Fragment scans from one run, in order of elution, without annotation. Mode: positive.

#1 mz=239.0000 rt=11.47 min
strong (>30%): 238.999 116.969 197.041 163.077
medium (5-30%): 105.035 196.041 117.970 88.937 112.942 222.144
weak (<5%): 77.043 115.958 89.062 59.052

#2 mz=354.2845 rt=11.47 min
strong (>30%): 354.284 103.077
medium (5-30%): 175.133 59.052 163.134 87.045
weak (<5%): 337.256 100.115 319.258 101.098 59.062 271.969 233.989 89.057

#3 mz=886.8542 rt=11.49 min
strong (>30%): 886.850 615.603
medium (5-30%): 589.588 587.573 869.826 559.544 184.074
weak (<5%): 601.595 531.508 545.528 561.559 613.572 557.524 503.487

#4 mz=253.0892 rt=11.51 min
strong (>30%): 195.037 116.969 59.063
medium (5-30%): 253.090 134.979
weak (<5%): 114.953 152.989 88.937 193.003

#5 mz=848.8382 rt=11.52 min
strong (>30%): 848.834 577.589 575.573
medium (5-30%): 589.588 533.528 549.556 561.557 519.510 521.527 505.497 549.486 563.574 831.813
weak (<5%): 603.604

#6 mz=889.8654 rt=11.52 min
strong (>30%): 889.862
medium (5-30%): 59.063
weak (<5%): 704.660 887.019 853.573 704.621 866.807 184.072

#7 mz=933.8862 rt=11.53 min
strong (>30%): 933.878
medium (5-30%): 923.834 606.605
weak (<5%): 59.062 875.726 923.872 851.694 633.562 846.617 100.114 875.752 851.632 851.718 827.735

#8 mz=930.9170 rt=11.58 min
strong (>30%): 930.913 872.704
medium (5-30%): 184.073 100.113
weak (<5%): 631.559 603.532 575.508 603.592 577.517 745.686 547.530 617.558 575.572 927.789

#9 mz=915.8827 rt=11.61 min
strong (>30%): 915.878
medium (5-30%): 59.063
weak (<5%): 913.018

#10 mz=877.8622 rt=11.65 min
strong (>30%): 877.855 578.518 604.535 577.516
medium (5-30%): 603.531 692.657 59.063 606.612 605.612 576.504
weak (<5%): 690.646 606.550 860.777 604.603

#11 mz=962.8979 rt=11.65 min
strong (>30%): 962.903
medium (5-30%): 689.637 577.514 663.625 661.608 605.546
weak (<5%): 691.655 549.485 880.810 633.576 880.841 677.640 675.631 265.249

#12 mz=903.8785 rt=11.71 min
strong (>30%): 903.877
medium (5-30%): 604.533 59.063 603.530
weak (<5%): 845.675 718.674 602.525 886.781 184.074

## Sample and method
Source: Mus musculus
Sample: material: sciatic nerve; time: 36 weeks of age; treatment: control diet; genotype: db/+ heterozygote; strain: BL6 (C57BL/6J); method: QTOF positive mode
Project: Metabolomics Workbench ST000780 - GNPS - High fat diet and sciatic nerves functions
